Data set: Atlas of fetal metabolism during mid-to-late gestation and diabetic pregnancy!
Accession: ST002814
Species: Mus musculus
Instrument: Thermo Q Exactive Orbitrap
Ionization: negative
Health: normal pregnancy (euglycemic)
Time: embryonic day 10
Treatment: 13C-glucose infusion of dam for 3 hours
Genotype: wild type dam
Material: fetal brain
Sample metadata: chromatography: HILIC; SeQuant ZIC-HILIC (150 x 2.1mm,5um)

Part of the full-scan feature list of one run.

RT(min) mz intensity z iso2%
0.38 182.931 3.8e4 - -
0.44 246.929 7.3e3 - -
0.49 183.026 7.1e4 - -
0.55 166.064 1.4e4 - -
0.61 306.076 8.3e3 - -
0.61 376.861 8.2e3 - -
0.66 167.052 2.2e4 - -
0.73 106.040 9.6e3 - -
0.78 182.981 1.5e4 - -
0.78 182.983 9.5e3 - -
0.83 166.039 8.4e3 - -
0.89 182.991 9.3e4 - -
0.89 183.026 6.4e4 - -
0.89 184.892 3.0e4 - -
0.89 165.995 2.9e4 - -
0.89 172.992 7.3e3 - -
0.95 182.935 1.1e5 - -
0.95 166.028 2.6e4 - -
0.95 250.947 7.4e3 - -
0.95 387.997 7.2e3 - -
1.01 184.931 2.9e4 - -
1.06 213.014 8.1e3 - -
1.06 531.981 7.9e3 - -
1.06 125.034 7.5e3 - -
1.12 182.930 3.7e4 - -
1.12 166.030 3.2e4 - -
1.12 199.060 8.3e3 - -
1.18 182.937 1.1e5 - -
1.18 221.117 7.6e3 - -
1.18 219.139 7.3e3 - -
1.24 172.957 1.7e5 - -
1.24 185.027 3.0e4 - -
1.24 166.078 2.9e4 - -
1.24 166.110 2.7e4 - -
1.24 154.946 2.2e4 - -
1.24 343.062 2.0e4 - -
1.24 94.992 1.4e4 - -
1.24 95.004 1.1e4 - -
1.24 210.113 7.3e3 - -
1.24 335.901 7.2e3 - -
1.29 167.052 2.1e4 - -
1.34 182.898 1.0e5 - -
1.39 332.173 1.7e5 - -
1.44 742.536 1.7e5 - -
1.49 77.477 1.4e5 - -
1.49 473.281 1.4e5 - -
1.53 251.200 1.7e5 - -
1.58 91.020 1.7e5 - -
1.58 91.039 1.6e5 - -
1.58 167.036 1.5e5 - -
1.58 353.214 1.5e5 - -
1.58 527.262 1.4e5 - -
1.63 183.010 1.8e5 - -
1.63 325.274 1.6e5 - -
1.63 71.067 1.4e5 - -
1.63 739.510 1.4e5 - -
1.63 749.528 1.4e5 - -
1.63 871.587 1.3e5 - -
1.63 79.955 1.3e5 - -
1.63 91.242 1.0e5 - -
1.67 243.196 1.6e5 - -
1.67 463.165 1.6e5 - -
1.72 500.277 1.6e5 - -
1.72 149.023 1.2e5 - -
1.77 215.164 1.7e5 - -
1.77 249.170 1.6e5 - -
1.77 85.028 1.5e5 - -
1.77 452.277 1.5e5 - -
1.77 580.324 1.5e5 - -
1.82 201.148 1.7e5 - -
1.82 182.896 1.3e5 - -
1.82 369.311 1.1e5 - -
1.82 162.018 1.0e5 - -
1.82 278.123 9.8e4 - -
1.82 840.537 8.8e4 - -
1.82 746.511 8.6e4 - -
1.87 284.137 1.6e5 - -
1.87 281.139 1.6e5 - -
1.87 151.039 1.0e5 - -
1.87 150.947 8.0e4 - -
1.87 139.075 7.6e4 - -
1.87 867.555 6.9e4 - -
1.91 201.112 1.8e5 - -
1.91 145.122 1.5e5 - -
1.91 136.039 1.2e5 - -
1.91 241.107 9.6e4 - -
1.96 238.127 1.6e5 - -
1.96 189.112 1.6e5 - -
1.96 229.144 1.5e5 - -
1.96 239.091 1.5e5 - -
1.96 173.081 1.3e5 - -
1.96 197.081 1.2e5 - -
1.96 215.091 1.2e5 - -
1.96 261.134 1.1e5 - -
1.96 227.092 1.0e5 - -
1.96 245.139 9.4e4 - -
1.96 201.076 8.8e4 - -
1.96 238.108 8.5e4 - -
1.96 213.076 8.4e4 - -
1.96 301.165 7.7e4 - -
1.96 229.107 7.4e4 - -
2.01 283.118 1.4e5 - -
2.01 200.128 1.1e5 - -
2.01 140.070 9.2e4 - -
2.01 182.954 8.5e4 - -
2.01 203.091 8.3e4 - -
2.01 233.102 8.0e4 - -
2.06 283.289 4.9e4 - -
2.06 164.034 4.5e4 - -
2.11 188.092 1.6e5 - -
2.11 171.011 1.2e5 - -
2.11 137.023 9.5e4 - -
2.11 116.927 8.3e4 - -
2.11 213.963 8.1e4 - -
2.11 113.023 7.2e4 - -
2.16 172.990 1.4e5 - -
2.16 103.075 1.1e5 - -
2.16 182.954 8.0e4 - -
2.16 216.984 6.3e4 - -
2.16 215.055 3.5e4 - -
2.16 215.139 2.6e4 - -
2.16 156.102 2.4e4 - -
2.22 214.987 1.6e5 - -
2.22 242.006 1.4e5 - -
2.22 665.300 8.4e4 1 -
2.22 206.021 7.1e4 - -
2.22 139.006 5.2e4 - -
2.22 161.081 3.7e4 - -
2.22 231.087 2.6e4 - -
2.27 189.029 7.1e4 - -
2.27 204.123 4.9e4 - -
2.27 112.960 4.5e4 - -
2.27 176.045 3.1e4 - -
2.32 121.008 1.1e5 - -
2.32 182.970 6.8e4 - -
2.32 206.138 4.8e4 - -
2.32 479.284 3.4e4 - -
2.37 170.081 7.1e4 - -
2.37 290.028 4.0e4 - -
2.37 166.109 3.0e4 - -
2.37 221.102 2.1e4 - -
2.42 182.896 1.1e5 - -
2.42 118.039 9.4e4 - -
2.42 296.081 6.0e4 - -
2.42 479.336 4.3e4 - -
2.42 255.280 4.3e4 - -
2.42 184.932 3.9e4 - -
2.42 182.996 3.2e4 - -
2.42 187.116 3.2e4 - -
2.42 421.167 2.3e4 - -
2.47 125.034 1.3e5 - -
2.47 184.967 6.4e4 - -
2.47 120.020 5.9e4 - -
2.47 185.044 4.3e4 - -
2.47 171.113 4.2e4 - -
2.47 217.071 2.9e4 - -
2.47 220.146 2.8e4 - -
2.53 108.020 6.0e4 - -
2.53 125.898 5.5e4 - -
2.53 206.008 2.3e4 - -
2.53 76.030 2.0e4 - -
2.58 123.901 1.6e5 - -
2.58 132.928 1.2e5 - -
2.58 132.866 1.1e5 - -
2.58 116.933 9.2e4 - -
2.58 237.091 7.2e4 - -
2.58 182.930 5.0e4 - -
2.58 111.007 4.6e4 - -
2.58 196.866 4.5e4 - -
2.58 156.995 3.4e4 - -
2.58 253.086 3.4e4 - -
2.58 205.024 2.4e4 - -
2.58 250.144 2.1e4 - -
2.63 105.935 1.5e5 - -
2.63 173.034 9.5e4 - -
2.63 242.982 8.3e4 - -
2.63 107.933 6.5e4 - -
2.63 134.863 5.9e4 - -
2.63 99.007 5.0e4 - -
2.63 203.833 4.1e4 - -
2.63 165.996 4.1e4 - -
2.63 163.014 2.7e4 - -
2.63 182.978 2.7e4 - -
2.63 191.091 2.7e4 - -
2.63 112.039 2.2e4 - -
2.63 186.076 2.1e4 - -
2.68 93.033 1.2e5 - -
2.68 130.013 4.7e4 - -
2.68 272.018 4.6e4 - -
2.68 144.065 3.6e4 - -
2.68 166.076 3.4e4 - -
2.68 86.023 2.7e4 - -
2.68 249.149 2.4e4 - -
2.68 253.079 1.7e4 - -
2.68 77.013 1.6e4 - -
2.74 182.991 1.1e5 - -
2.74 194.012 1.1e5 - -
2.74 182.938 8.7e4 - -
2.74 176.037 6.5e4 - -
2.74 184.989 3.4e4 - -
2.74 110.023 2.5e4 - -
2.74 168.057 2.5e4 - -
2.74 113.034 2.2e4 - -
2.74 316.139 1.8e4 - -
2.79 206.046 1.6e5 - -
2.79 182.898 1.0e5 - -
2.79 138.055 9.0e4 - -
2.79 188.938 6.3e4 - -
2.79 121.067 5.3e4 - -
2.79 377.141 5.2e4 - -
2.79 147.065 4.7e4 - -
2.79 312.010 3.8e4 - -
2.79 184.893 3.6e4 - -
2.79 121.075 3.1e4 - -
2.79 166.013 3.1e4 - -
2.79 211.036 3.0e4 - -
2.79 240.143 1.9e4 - -
2.85 182.955 7.7e4 - -
2.85 361.045 6.4e4 - -
2.85 166.956 3.4e4 - -
2.85 358.064 2.5e4 - -
2.85 160.097 2.2e4 - -
2.85 268.070 1.4e4 - -
2.90 121.049 1.6e5 - -
2.90 122.966 9.2e4 - -
2.90 155.070 8.8e4 - -
2.90 162.030 3.1e4 - -
2.90 155.008 3.0e4 - -
2.90 151.006 3.0e4 - -
2.90 156.102 2.4e4 - -
2.90 138.940 2.1e4 - -
2.90 210.079 2.1e4 - -
2.90 168.998 1.8e4 - -
2.90 74.992 1.4e4 - -
2.95 85.028 1.8e5 - -
2.95 199.060 8.9e4 - -
2.95 136.014 8.3e4 - -
2.95 115.002 8.0e4 - -
2.95 119.070 6.6e4 - -
2.95 137.034 6.0e4 - -
2.95 172.097 5.5e4 - -
2.95 154.062 4.3e4 - -
2.95 204.912 3.0e4 - -
2.95 228.931 3.0e4 - -
2.95 315.134 2.6e4 - -
2.95 182.008 2.5e4 - -
2.95 152.070 2.1e4 - -
2.95 114.957 1.9e4 - -
2.95 186.149 1.9e4 - -
2.95 94.992 1.8e4 - -
2.95 153.980 1.8e4 - -
2.95 125.023 1.7e4 - -
2.95 310.141 1.4e4 - -
2.95 180.065 1.2e4 - -
2.95 518.216 1.2e4 - -
3.01 250.036 1.3e5 - -
3.01 184.967 6.6e4 - -
3.01 192.032 4.3e4 - -
3.01 290.062 3.4e4 - -
3.01 168.065 2.5e4 - -
3.01 113.025 2.4e4 - -
3.01 263.043 1.9e4 - -
3.01 255.088 1.5e4 - -
3.01 392.031 1.4e4 - -
3.07 219.000 9.0e4 - -
3.07 227.066 7.1e4 1 -
3.07 355.097 3.4e4 - -
3.07 182.998 3.2e4 - -
3.07 320.894 2.8e4 - -
3.07 122.023 2.0e4 - -
3.07 140.964 1.8e4 - -
3.07 213.011 1.5e4 - -
3.07 160.968 1.3e4 - -
3.07 226.953 1.3e4 - -
3.07 260.917 1.2e4 - -
3.12 133.990 1.5e5 - -
3.12 197.962 2.7e4 - -
3.12 206.949 1.9e4 - -
3.12 316.044 1.5e4 - -
3.12 299.912 1.4e4 - -
3.12 151.015 1.4e4 - -
3.12 221.181 1.4e4 - -
3.12 114.029 1.2e4 - -
3.12 283.082 1.1e4 - -
3.12 398.872 9.8e3 - -
3.17 138.018 1.2e5 - -
3.17 116.958 5.6e4 - -
3.17 204.065 5.1e4 - -
3.17 390.968 2.4e4 - -
3.17 217.118 2.2e4 - -
3.17 252.087 1.7e4 - -
3.17 107.049 1.5e4 - -
3.17 223.075 1.4e4 - -
3.17 183.101 9.2e3 - -
3.23 410.041 2.2e4 - -
3.23 166.045 1.8e4 - -
3.23 218.066 1.6e4 - -
3.23 446.177 1.4e4 - -
3.23 108.044 9.8e3 - -
3.28 154.013 8.1e4 - -
3.28 298.913 6.5e4 - -
3.28 207.065 3.7e4 - -
3.28 136.990 3.3e4 - -
3.28 184.895 2.7e4 - -
3.28 280.902 1.7e4 - -
3.28 94.982 1.1e4 - -
3.34 198.953 9.7e4 - -
3.34 179.034 3.3e4 - -
3.34 182.045 3.3e4 - -
3.34 163.070 3.2e4 - -
3.34 470.007 2.6e4 - -
3.34 218.137 1.9e4 - -
3.34 180.029 1.9e4 - -
3.34 158.045 1.8e4 - -
3.34 198.076 1.4e4 - -
3.34 201.087 1.3e4 - -
3.34 162.076 1.2e4 - -
3.34 127.013 1.1e4 - -
3.39 183.030 9.6e4 - -
3.39 142.997 7.4e4 - -
3.39 139.013 6.0e4 - -
3.39 281.098 5.7e4 - -
3.39 266.089 4.6e4 - -
3.39 239.016 2.4e4 - -
3.39 358.879 2.4e4 - -
3.45 392.068 9.6e4 1 -
3.45 400.053 4.1e4 - -
3.45 132.011 4.0e4 - -
3.45 437.213 3.8e4 - -
3.45 163.017 3.6e4 - -
3.45 137.939 3.2e4 - -
3.45 259.014 2.9e4 - -
3.45 177.076 2.6e4 - -
3.45 128.009 1.8e4 - -
3.45 166.060 1.7e4 - -
3.45 436.113 1.3e4 - -
3.45 456.234 1.3e4 - -
3.45 146.081 1.2e4 - -
3.45 200.092 1.1e4 - -
3.45 123.055 1.0e4 - -
3.50 90.017 1.4e5 - -
3.50 240.084 7.2e4 - -
3.50 198.003 4.9e4 - -
3.50 212.001 4.7e4 - -
3.50 322.076 3.7e4 - -
3.50 200.002 2.9e4 - -
3.50 429.190 2.3e4 - -
3.50 218.188 1.6e4 - -
3.50 491.989 1.6e4 - -
3.50 451.172 1.4e4 - -
3.50 88.003 1.2e4 - -
3.50 219.939 1.1e4 - -
3.50 235.181 9.8e3 - -
3.55 182.898 1.1e5 - -
3.55 197.957 2.9e4 - -
3.55 165.029 2.3e4 - -
3.55 153.018 2.1e4 - -
3.55 262.066 1.8e4 - -
3.55 277.931 1.5e4 - -
3.61 221.029 5.1e4 - -
3.61 220.935 4.4e4 - -
3.61 275.934 2.1e4 - -
3.61 165.055 1.8e4 - -
3.61 394.994 1.6e4 - -
3.61 109.039 1.5e4 - -
3.61 218.186 1.2e4 - -
3.61 327.061 1.1e4 - -
3.61 141.054 1.1e4 - -
3.61 143.011 9.6e3 - -
3.61 314.887 9.3e3 - -
3.66 124.999 1.0e5 - -
3.66 462.190 4.0e4 - -
3.66 218.068 1.4e4 - -
3.66 257.139 1.3e4 - -
3.72 161.008 1.4e5 - -
3.72 71.012 7.6e4 - -
3.72 110.974 6.8e4 - -
3.72 153.029 3.0e4 - -
3.72 408.114 2.3e4 - -
3.72 380.904 1.5e4 - -
3.72 250.978 1.4e4 - -
3.72 116.906 9.1e3 - -
3.77 379.014 9.2e4 - -
3.77 182.955 8.6e4 - -
3.77 356.028 5.4e4 - -
3.77 210.985 3.9e4 - -
3.77 184.951 2.7e4 - -
3.77 362.968 2.6e4 - -
3.77 400.090 2.5e4 - -
3.77 370.954 2.3e4 - -
3.77 182.944 2.2e4 - -
3.77 107.059 2.1e4 - -
3.77 120.995 1.5e4 - -
3.77 106.040 1.5e4 - -
3.77 224.092 1.1e4 - -
3.77 133.060 1.1e4 - -
3.77 269.079 9.5e3 - -
3.83 183.028 1.1e5 - -
3.83 194.905 9.1e4 - -
3.83 190.071 8.6e4 - -
